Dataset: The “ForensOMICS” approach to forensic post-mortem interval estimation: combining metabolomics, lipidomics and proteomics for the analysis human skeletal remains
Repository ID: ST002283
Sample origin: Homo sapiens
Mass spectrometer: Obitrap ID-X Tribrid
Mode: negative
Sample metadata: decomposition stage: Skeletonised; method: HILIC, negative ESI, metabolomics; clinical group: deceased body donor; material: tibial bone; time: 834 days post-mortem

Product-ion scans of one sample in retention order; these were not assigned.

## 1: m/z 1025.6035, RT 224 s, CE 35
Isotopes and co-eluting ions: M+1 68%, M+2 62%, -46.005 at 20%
104.9009   3%
105.9453   3%
121.8311   3%
124.9738   4%
232.0966   5%
261.2160   4%
311.0854   5%
353.3531   5%
388.9328   6%
418.2074   11%
491.2659   6%
677.3246   12%
945.6045   43%
989.6289   100%

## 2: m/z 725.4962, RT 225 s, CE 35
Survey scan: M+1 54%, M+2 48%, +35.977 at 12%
112.9856   18%
146.1114   13%
300.3008   16%
301.7809   13%
336.1032   14%
446.3769   37%
464.3848   29%
615.8348   16%
647.6099   14%
679.5158   17%
689.5248   100%
725.5016   70%

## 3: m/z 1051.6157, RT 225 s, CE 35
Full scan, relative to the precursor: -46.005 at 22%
156.0930   26%
167.9849   26%
180.9009   27%
240.7737   26%
277.7275   24%
534.6668   27%
623.3615   30%
940.0469   27%
945.5987   41%
971.4550   29%
972.6219   50%
989.6279   100%
1006.6045   39%
1016.6470   68%

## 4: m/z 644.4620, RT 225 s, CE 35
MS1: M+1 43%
103.1294   27%
114.8989   27%
117.8440   27%
343.1279   28%
469.2629   34%
508.3247   36%
533.6464   34%
598.3741   70%
598.4589   96%
644.4619   100%

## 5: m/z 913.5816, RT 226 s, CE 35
110.0030   20%
115.1177   21%
123.8589   29%
201.0112   30%
387.2155   32%
402.9746   35%
413.6617   31%
802.1511   39%
831.9114   33%
913.5800   100%

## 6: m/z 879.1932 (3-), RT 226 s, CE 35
157.2377   17%
173.3999   23%
173.4087   100%
210.1924   17%
219.9368   18%
223.0266   20%
379.6231   21%
454.9437   19%
611.7414   18%
793.5270   19%
1300.3513   21%
1433.0551   25%
1569.6357   25%
1650.3755   25%

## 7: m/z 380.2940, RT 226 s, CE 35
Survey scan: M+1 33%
70.9919   2%
86.0688   2%
116.0497   3%
157.0516   2%
175.9577   2%
196.2493   2%
203.7894   2%
238.0360   2%
279.0219   2%
299.7758   2%
302.2175   2%
380.2939   100%

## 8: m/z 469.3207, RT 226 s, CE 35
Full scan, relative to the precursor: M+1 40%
78.0500   7%
112.9850   24%
116.0499   37%
119.9135   7%
333.0713   11%
352.2636   33%
362.7904   7%
423.1207   15%
469.3206   100%

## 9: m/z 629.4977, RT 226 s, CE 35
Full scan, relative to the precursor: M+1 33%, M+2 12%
143.0897   3%
170.0356   2%
187.9414   3%
235.2509   3%
297.2787   3%
334.2284   2%
421.4015   3%
439.4147   6%
629.4975   100%

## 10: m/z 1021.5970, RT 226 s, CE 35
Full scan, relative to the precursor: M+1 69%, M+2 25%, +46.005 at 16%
205.0456   5%
327.2744   5%
362.7446   5%
365.1595   8%
401.0217   6%
433.8096   6%
554.2371   8%
611.4930   7%
644.7563   6%
702.1498   5%
708.8135   5%
727.4458   6%
842.4083   6%
975.5911   100%

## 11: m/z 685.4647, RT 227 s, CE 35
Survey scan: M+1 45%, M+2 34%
106.9669   3%
112.9845   6%
130.0863   8%
168.1132   6%
201.1233   4%
282.2786   4%
383.2268   5%
434.3725   31%
452.3831   40%
482.3925   15%
492.4893   4%
649.4874   100%
654.2905   4%
685.4636   54%

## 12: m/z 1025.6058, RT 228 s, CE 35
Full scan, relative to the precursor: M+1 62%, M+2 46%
341.9383   6%
376.0152   5%
394.2623   6%
418.2075   10%
536.2491   9%
572.7864   5%
641.2682   6%
667.2448   5%
677.3300   9%
945.6021   47%
973.1782   5%
989.6290   100%
1013.3573   6%
1025.6116   12%
